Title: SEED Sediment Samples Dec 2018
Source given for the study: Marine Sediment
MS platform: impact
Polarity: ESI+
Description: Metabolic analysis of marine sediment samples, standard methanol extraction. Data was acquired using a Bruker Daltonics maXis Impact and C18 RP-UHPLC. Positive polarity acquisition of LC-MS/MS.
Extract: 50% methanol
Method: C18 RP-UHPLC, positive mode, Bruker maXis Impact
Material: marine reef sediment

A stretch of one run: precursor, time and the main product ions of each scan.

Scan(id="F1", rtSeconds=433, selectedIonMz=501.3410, mass=[501.340, 249.158, 226.952, 158.965, 80.948], rel=[100, 22, 9, 6, 5])

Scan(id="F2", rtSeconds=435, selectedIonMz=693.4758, mass=[693.476, 437.191, 303.235, 656.403, 226.948, 438.194, 656.911, 691.911, 307.262], rel=[100, 2, 1, 1, 1, 1, 1, 1, 1])

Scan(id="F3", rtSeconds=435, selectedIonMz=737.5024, mass=[737.504, 734.470, 200.948, 619.414, 735.452, 734.427], rel=[100, 5, 4, 3, 3, 3])

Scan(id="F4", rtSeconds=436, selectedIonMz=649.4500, mass=[649.449, 158.963, 647.367, 216.921, 612.868, 227.198, 262.923], rel=[100, 2, 2, 2, 1, 1, 1])

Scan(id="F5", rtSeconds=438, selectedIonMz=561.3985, mass=[561.398, 158.961, 128.951], rel=[100, 5, 5])

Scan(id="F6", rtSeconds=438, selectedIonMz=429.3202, mass=[429.319, 311.296, 312.298, 158.964], rel=[100, 10, 2, 1])

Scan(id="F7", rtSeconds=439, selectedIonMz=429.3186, mass=[429.319, 311.293, 312.295, 158.960], rel=[100, 21, 5, 2])

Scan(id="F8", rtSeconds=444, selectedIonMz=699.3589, mass=[699.360, 226.951, 697.431, 158.963, 679.724, 140.067], rel=[100, 5, 3, 3, 2, 2])

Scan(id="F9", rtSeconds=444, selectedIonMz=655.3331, mass=[655.333, 226.950, 423.262, 653.389, 200.952, 653.335, 652.387], rel=[100, 2, 1, 1, 1, 1, 1])

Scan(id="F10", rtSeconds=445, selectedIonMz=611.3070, mass=[611.308, 200.952, 128.952, 227.200, 158.963, 586.685, 90.972, 135.004], rel=[100, 6, 1, 1, 1, 1, 1, 1])

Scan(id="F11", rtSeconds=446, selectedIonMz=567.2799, mass=[567.282, 226.950, 227.199, 158.961], rel=[100, 2, 2, 1])

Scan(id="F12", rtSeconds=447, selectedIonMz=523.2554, mass=[523.255, 227.199, 89.058], rel=[100, 3, 1])

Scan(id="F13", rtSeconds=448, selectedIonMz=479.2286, mass=[479.229], rel=[100])

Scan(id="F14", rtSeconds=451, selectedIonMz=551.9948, mass=[551.995, 519.331, 519.835, 548.819, 265.110, 158.962, 227.201], rel=[100, 24, 16, 11, 11, 10, 9])

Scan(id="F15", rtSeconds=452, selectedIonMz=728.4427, mass=[728.441, 307.263, 133.087, 89.060, 177.111, 662.402, 308.267, 481.264, 216.924, 692.916], rel=[100, 8, 3, 2, 1, 1, 1, 1, 1, 1])

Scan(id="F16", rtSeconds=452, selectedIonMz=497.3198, mass=[497.321, 90.975, 158.964], rel=[100, 5, 4])

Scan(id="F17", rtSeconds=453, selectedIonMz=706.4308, mass=[706.429, 226.953, 307.261, 158.963, 670.407, 200.954, 89.059, 644.016, 133.083, 670.904], rel=[100, 6, 4, 3, 3, 2, 2, 2, 2, 2])

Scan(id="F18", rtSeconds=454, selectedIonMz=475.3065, mass=[475.306, 473.363, 200.950, 473.337], rel=[100, 5, 5, 4])

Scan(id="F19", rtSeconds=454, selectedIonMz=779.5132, mass=[779.513, 507.272, 508.274, 509.278, 750.451, 226.956, 227.204, 307.269, 305.249, 200.952], rel=[100, 8, 3, 2, 2, 2, 1, 1, 1, 1])

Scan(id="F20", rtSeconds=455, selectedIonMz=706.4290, mass=[706.431, 703.464, 507.273, 670.405, 640.383, 644.007, 226.953, 158.962, 437.203, 307.263], rel=[100, 7, 6, 5, 4, 4, 4, 3, 3, 3])

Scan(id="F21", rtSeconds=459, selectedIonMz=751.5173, mass=[751.518, 750.452, 750.957, 751.961], rel=[100, 4, 4, 1])

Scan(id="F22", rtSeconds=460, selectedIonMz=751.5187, mass=[751.517, 226.950, 216.921, 684.416, 420.876, 200.950, 423.237, 749.446, 128.949], rel=[100, 2, 1, 1, 1, 1, 1, 1, 1])

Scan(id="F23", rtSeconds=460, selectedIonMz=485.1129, mass=[485.110, 158.966], rel=[100, 3])

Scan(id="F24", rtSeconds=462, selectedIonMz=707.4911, mass=[707.492, 226.949, 232.906, 685.418], rel=[100, 1, 1, 1])

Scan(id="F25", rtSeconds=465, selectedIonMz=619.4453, mass=[619.444, 540.011, 477.995, 558.020, 455.991, 475.998, 393.976, 415.971, 596.697, 413.980], rel=[100, 11, 4, 3, 2, 2, 2, 2, 1, 1])

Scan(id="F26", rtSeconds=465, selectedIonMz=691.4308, mass=[691.429, 226.954, 216.924, 307.269, 158.964, 283.267, 352.898, 437.192, 221.145, 620.446], rel=[100, 6, 5, 3, 3, 3, 2, 2, 2, 2])

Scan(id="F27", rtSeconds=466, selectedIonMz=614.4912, mass=[611.372, 611.703, 612.375, 612.038, 597.029, 216.925, 226.953, 596.707, 612.881, 611.885], rel=[100, 71, 55, 35, 29, 28, 22, 18, 17, 17])

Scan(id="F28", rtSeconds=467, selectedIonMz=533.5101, mass=[278.249, 531.394, 279.252], rel=[100, 45, 21])

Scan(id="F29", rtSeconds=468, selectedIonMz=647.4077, mass=[647.409, 581.375, 307.264, 644.403, 644.017, 200.954, 626.048], rel=[100, 4, 3, 3, 2, 2, 2])

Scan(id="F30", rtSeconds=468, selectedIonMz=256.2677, mass=[256.268, 102.093, 88.076, 116.109, 130.125, 74.061, 158.155, 100.077, 200.204, 107.087], rel=[100, 16, 10, 5, 3, 3, 3, 2, 1, 1])

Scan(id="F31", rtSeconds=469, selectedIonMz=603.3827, mass=[603.382, 307.268, 200.955, 216.926, 461.262, 89.062], rel=[100, 2, 1, 1, 1, 1])

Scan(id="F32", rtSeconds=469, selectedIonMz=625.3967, mass=[622.039, 623.042, 625.395, 540.015, 477.998, 558.029], rel=[100, 24, 15, 12, 6, 4])

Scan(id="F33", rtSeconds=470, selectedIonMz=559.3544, mass=[559.354, 307.267, 158.966, 109.100, 89.060, 216.925], rel=[100, 2, 1, 1, 1, 1])

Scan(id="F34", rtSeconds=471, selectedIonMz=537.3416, mass=[537.340, 307.271, 200.954, 95.086, 89.061], rel=[100, 3, 1, 1, 1])

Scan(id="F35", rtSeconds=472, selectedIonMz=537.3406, mass=[537.340, 307.270, 308.268, 95.086, 200.955, 89.060], rel=[100, 2, 1, 1, 1, 1])

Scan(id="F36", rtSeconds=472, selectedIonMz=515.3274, mass=[515.327, 307.266, 95.087, 109.102, 133.086, 99.045], rel=[100, 2, 1, 1, 1, 1])

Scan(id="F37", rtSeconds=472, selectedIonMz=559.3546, mass=[559.354, 90.976, 493.814, 493.320, 158.966, 226.954, 216.927, 307.267], rel=[100, 7, 7, 5, 5, 5, 3, 3])

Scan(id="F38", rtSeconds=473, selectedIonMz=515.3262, mass=[515.325, 81.072, 128.954, 513.324, 283.271, 307.272], rel=[100, 2, 2, 1, 1, 1])

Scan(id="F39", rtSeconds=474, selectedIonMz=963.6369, mass=[963.637, 307.268, 226.953, 679.406], rel=[100, 1, 1, 1])

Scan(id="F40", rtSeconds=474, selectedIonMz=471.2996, mass=[471.299, 307.268, 200.953, 128.957], rel=[100, 7, 4, 3])

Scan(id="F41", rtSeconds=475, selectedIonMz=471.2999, mass=[471.298, 200.957, 128.954], rel=[100, 17, 7])

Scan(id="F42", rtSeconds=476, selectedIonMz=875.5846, mass=[875.583], rel=[100])

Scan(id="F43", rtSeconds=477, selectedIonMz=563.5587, mass=[282.282, 265.255, 247.244, 283.286, 97.101, 149.134, 135.118, 111.117, 121.102, 114.092], rel=[100, 26, 25, 20, 10, 10, 9, 8, 7, 7])

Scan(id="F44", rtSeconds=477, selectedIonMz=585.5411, mass=[304.265, 305.268], rel=[100, 20])

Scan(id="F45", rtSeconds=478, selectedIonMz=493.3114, mass=[493.310, 307.269, 158.964, 95.086], rel=[100, 2, 1, 1])

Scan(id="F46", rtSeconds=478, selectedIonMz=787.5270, mass=[787.526], rel=[100])

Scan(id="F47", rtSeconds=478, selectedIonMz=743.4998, mass=[743.499, 743.356], rel=[100, 1])

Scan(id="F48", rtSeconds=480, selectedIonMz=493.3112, mass=[493.311, 90.978, 437.259, 158.965, 307.262], rel=[100, 2, 1, 1, 1])

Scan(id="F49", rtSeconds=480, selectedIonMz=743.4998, mass=[743.500, 200.954, 226.952, 336.930, 158.967, 741.479, 216.924], rel=[100, 3, 1, 1, 1, 1, 1])

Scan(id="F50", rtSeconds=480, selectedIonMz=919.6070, mass=[919.606], rel=[100])

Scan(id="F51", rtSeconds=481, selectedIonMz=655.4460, mass=[655.446, 591.380], rel=[100, 1])

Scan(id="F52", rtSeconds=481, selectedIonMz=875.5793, mass=[875.580], rel=[100])

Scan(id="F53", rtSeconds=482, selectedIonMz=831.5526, mass=[831.552], rel=[100])

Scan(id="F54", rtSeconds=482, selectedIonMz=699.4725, mass=[699.472, 226.954, 158.965, 421.260, 419.268, 569.367, 368.891], rel=[100, 17, 8, 6, 4, 4, 4])

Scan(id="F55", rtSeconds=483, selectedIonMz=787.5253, mass=[787.525], rel=[100])

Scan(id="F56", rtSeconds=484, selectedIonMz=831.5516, mass=[831.550, 553.256, 226.952, 158.963, 216.921, 216.943, 829.531, 200.954, 829.018, 362.927], rel=[100, 2, 2, 1, 1, 1, 1, 1, 1, 1])

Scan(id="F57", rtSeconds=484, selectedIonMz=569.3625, mass=[567.392, 569.364], rel=[100, 54])

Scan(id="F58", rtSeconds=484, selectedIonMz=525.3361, mass=[525.335, 523.363, 283.265], rel=[100, 39, 7])

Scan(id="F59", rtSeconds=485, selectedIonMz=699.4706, mass=[699.471], rel=[100])

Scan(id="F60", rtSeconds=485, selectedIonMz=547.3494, mass=[547.349, 216.922, 283.273, 284.268, 545.412, 158.964], rel=[100, 4, 4, 3, 3, 2])

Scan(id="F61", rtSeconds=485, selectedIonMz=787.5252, mass=[787.525, 226.950, 158.964, 216.925, 378.921, 200.954, 90.976, 785.986, 785.495], rel=[100, 5, 3, 3, 2, 2, 2, 1, 1])

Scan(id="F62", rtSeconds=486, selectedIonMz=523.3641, mass=[523.364, 283.265, 284.269, 200.953], rel=[100, 28, 6, 5])

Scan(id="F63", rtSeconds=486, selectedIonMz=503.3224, mass=[503.322, 283.264, 284.268, 128.956, 501.387], rel=[100, 6, 2, 1, 1])

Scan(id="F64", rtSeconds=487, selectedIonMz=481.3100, mass=[481.309, 283.266, 479.336, 284.273], rel=[100, 6, 2, 1])

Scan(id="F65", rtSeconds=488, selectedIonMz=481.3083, mass=[481.307, 283.264, 216.922, 479.344, 284.267, 90.976, 342.268], rel=[100, 4, 2, 2, 1, 1, 1])

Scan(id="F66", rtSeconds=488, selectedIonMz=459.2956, mass=[459.294, 283.262, 457.348, 284.264], rel=[100, 21, 6, 5])

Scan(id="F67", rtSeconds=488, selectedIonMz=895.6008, mass=[895.601, 283.262], rel=[100, 1])

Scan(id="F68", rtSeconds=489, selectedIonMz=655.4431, mass=[655.441, 626.895, 626.397, 200.950, 216.922, 226.954, 158.965, 218.920], rel=[100, 7, 5, 5, 5, 5, 3, 3])

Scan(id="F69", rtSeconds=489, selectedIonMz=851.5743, mass=[851.574], rel=[100])

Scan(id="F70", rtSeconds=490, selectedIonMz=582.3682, mass=[582.367, 309.280, 310.286, 441.237], rel=[100, 3, 1, 1])

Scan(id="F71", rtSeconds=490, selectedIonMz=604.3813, mass=[604.382, 200.953, 216.923, 309.276, 307.262, 128.953, 539.348, 538.347, 310.279, 90.977], rel=[100, 10, 5, 4, 4, 4, 3, 3, 3, 2])

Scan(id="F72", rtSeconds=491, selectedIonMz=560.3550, mass=[560.354, 309.280, 310.283, 158.963], rel=[100, 3, 1, 1])

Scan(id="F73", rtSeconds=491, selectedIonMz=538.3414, mass=[538.341, 309.277, 200.952, 310.283, 89.060], rel=[100, 3, 1, 1, 1])

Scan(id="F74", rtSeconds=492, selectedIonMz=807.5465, mass=[807.546, 226.950, 158.964], rel=[100, 1, 1])

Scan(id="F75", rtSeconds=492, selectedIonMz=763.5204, mass=[763.520], rel=[100])

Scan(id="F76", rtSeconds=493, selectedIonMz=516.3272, mass=[516.326, 309.278, 310.283], rel=[100, 4, 1])

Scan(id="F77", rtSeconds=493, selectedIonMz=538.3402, mass=[538.340, 200.953, 309.278, 158.962, 535.332], rel=[100, 9, 5, 2, 1])

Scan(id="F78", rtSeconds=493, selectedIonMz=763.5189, mass=[763.519, 226.952, 760.496, 761.506, 158.965, 760.987, 283.260, 216.922, 307.256, 135.002], rel=[100, 3, 2, 2, 1, 1, 1, 1, 1, 1])

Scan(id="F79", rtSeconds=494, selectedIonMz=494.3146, mass=[494.313, 309.279, 310.280], rel=[100, 3, 1])

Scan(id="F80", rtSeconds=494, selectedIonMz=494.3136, mass=[494.313, 309.279, 310.283, 287.142], rel=[100, 3, 1, 1])

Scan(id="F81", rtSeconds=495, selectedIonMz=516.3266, mass=[516.327, 128.950, 133.084], rel=[100, 8, 4])

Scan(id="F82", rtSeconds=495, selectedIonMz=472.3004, mass=[472.300, 310.285, 200.950, 309.279, 158.965], rel=[100, 4, 4, 4, 2])

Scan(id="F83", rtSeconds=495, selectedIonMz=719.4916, mass=[719.491, 716.460, 716.963, 310.926, 226.949, 174.952, 200.951, 242.940, 378.906, 717.454], rel=[100, 19, 11, 7, 7, 7, 6, 5, 4, 4])

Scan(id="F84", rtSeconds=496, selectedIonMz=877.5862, mass=[877.586], rel=[100])

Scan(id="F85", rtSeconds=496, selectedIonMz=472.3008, mass=[472.300, 200.952], rel=[100, 34])

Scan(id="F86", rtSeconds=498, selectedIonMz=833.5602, mass=[833.561], rel=[100])

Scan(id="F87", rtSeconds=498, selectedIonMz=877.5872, mass=[877.586, 875.545, 876.050, 309.276, 310.277], rel=[100, 1, 1, 1, 1])

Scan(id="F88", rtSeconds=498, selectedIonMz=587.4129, mass=[587.413, 200.952, 331.172, 517.327], rel=[100, 4, 3, 2])

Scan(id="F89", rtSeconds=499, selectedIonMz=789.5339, mass=[789.534], rel=[100])

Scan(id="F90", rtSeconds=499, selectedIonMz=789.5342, mass=[789.535], rel=[100])

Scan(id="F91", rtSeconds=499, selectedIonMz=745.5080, mass=[745.508], rel=[100])

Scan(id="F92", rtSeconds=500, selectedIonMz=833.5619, mass=[833.560, 401.301, 832.012, 831.524, 226.952, 402.297, 701.486, 812.822], rel=[100, 32, 7, 6, 6, 6, 5, 3])

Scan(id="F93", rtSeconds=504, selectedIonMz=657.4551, mass=[657.455, 200.953, 327.227, 655.415, 216.922, 190.921], rel=[100, 4, 3, 2, 2, 2])

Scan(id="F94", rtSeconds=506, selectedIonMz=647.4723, mass=[647.471, 645.453, 644.442, 128.953, 309.278], rel=[100, 4, 2, 2, 2])

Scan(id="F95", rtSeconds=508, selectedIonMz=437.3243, mass=[437.324, 435.310, 184.887], rel=[100, 35, 6])

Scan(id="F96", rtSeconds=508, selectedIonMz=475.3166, mass=[251.065, 363.191, 171.098, 475.319, 120.966, 252.070, 200.953, 233.089, 364.195], rel=[100, 48, 45, 39, 24, 9, 8, 4, 4])

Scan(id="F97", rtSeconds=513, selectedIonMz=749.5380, mass=[749.539, 216.922, 226.950, 158.962, 200.952, 747.511, 140.068, 746.466, 232.915], rel=[100, 11, 10, 4, 4, 2, 2, 2, 2])

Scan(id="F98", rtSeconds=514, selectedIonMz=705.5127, mass=[705.513, 226.951, 158.963, 200.953, 671.440, 90.976, 703.469, 672.432, 216.920, 702.489], rel=[100, 10, 4, 3, 2, 2, 2, 1, 1, 1])

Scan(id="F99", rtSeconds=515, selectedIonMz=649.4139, mass=[615.423, 649.412, 616.429, 647.449, 226.948], rel=[100, 44, 36, 5, 5])

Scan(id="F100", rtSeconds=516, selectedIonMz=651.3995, mass=[615.426, 651.402, 616.429, 649.382, 649.425, 200.952, 617.433, 613.410, 174.949, 203.053], rel=[100, 85, 36, 11, 9, 8, 8, 6, 5, 4])

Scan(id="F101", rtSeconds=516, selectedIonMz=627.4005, mass=[627.401, 624.035, 226.950, 158.962, 625.029, 90.974, 218.917], rel=[100, 42, 15, 9, 9, 7, 7])

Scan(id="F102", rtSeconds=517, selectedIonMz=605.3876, mass=[605.388, 200.952, 311.294, 602.378, 226.953, 336.929, 264.925, 158.965, 603.453, 399.283], rel=[100, 14, 5, 4, 4, 2, 2, 2, 2, 2])

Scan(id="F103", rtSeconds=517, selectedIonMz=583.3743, mass=[583.374, 311.294, 90.978, 312.303, 252.878], rel=[100, 3, 1, 1, 1])

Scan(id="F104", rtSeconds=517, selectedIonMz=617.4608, mass=[617.460, 540.005, 583.375, 583.876, 477.990, 558.015, 455.988, 475.993, 393.972, 413.978], rel=[100, 37, 19, 16, 14, 10, 9, 7, 6, 6])

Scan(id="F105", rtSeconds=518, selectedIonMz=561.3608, mass=[561.361, 311.294, 559.134, 559.518, 312.296, 559.384, 90.976, 218.919], rel=[100, 2, 1, 1, 1, 1, 1, 1])

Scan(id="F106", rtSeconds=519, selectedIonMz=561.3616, mass=[561.363, 559.519, 559.134, 218.919, 158.964, 559.418, 184.889, 311.293, 226.952], rel=[100, 3, 3, 2, 2, 2, 2, 2, 1])

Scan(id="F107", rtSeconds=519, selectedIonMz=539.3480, mass=[539.347, 200.951, 311.290, 90.977, 312.298, 218.923, 64.976, 256.262, 284.298, 282.277], rel=[100, 7, 4, 1, 1, 1, 1, 1, 1, 1])

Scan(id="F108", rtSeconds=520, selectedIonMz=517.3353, mass=[517.335, 311.294, 312.303, 128.953, 90.977, 515.392], rel=[100, 4, 1, 1, 1, 1])

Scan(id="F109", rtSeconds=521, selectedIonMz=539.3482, mass=[539.349, 200.951, 311.294, 128.951, 283.260, 282.278, 226.950], rel=[100, 37, 9, 4, 4, 4, 4])

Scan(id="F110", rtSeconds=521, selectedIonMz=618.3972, mass=[540.006, 618.397, 477.987, 558.020, 455.988, 475.997, 393.970, 415.973, 413.978, 541.007], rel=[100, 93, 47, 32, 27, 24, 19, 18, 13, 9])

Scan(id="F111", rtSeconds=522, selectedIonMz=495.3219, mass=[495.323, 158.963, 226.950, 90.976, 128.952, 184.887, 311.300], rel=[100, 4, 4, 4, 3, 3, 2])

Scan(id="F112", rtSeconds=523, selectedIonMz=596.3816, mass=[596.384, 200.953, 226.954, 252.874, 311.291, 312.326, 327.011, 530.349], rel=[100, 51, 6, 6, 6, 5, 4, 4])

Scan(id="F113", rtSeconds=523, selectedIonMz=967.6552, mass=[967.657, 226.951, 158.963, 352.910, 420.894, 556.878, 488.887, 200.952, 966.123, 294.943], rel=[100, 8, 4, 2, 2, 2, 2, 2, 2, 2])

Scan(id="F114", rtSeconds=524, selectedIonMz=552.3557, mass=[552.356, 550.628, 337.309, 158.964, 90.976, 184.888, 128.956], rel=[100, 6, 2, 1, 1, 1, 1])

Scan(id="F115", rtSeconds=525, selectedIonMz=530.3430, mass=[530.342, 200.951, 190.923, 338.319, 184.885, 337.315, 158.962], rel=[100, 5, 2, 2, 1, 1, 1])

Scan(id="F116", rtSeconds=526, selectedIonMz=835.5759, mass=[835.576, 833.562, 226.951, 362.928], rel=[100, 5, 2, 1])

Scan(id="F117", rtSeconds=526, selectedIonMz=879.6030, mass=[879.603, 226.950, 200.953, 158.961, 877.575, 216.921, 876.564, 336.929, 404.910, 368.885], rel=[100, 8, 6, 3, 3, 3, 3, 2, 2, 2])

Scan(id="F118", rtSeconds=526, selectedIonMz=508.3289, mass=[508.329, 337.314, 283.265], rel=[100, 3, 2])
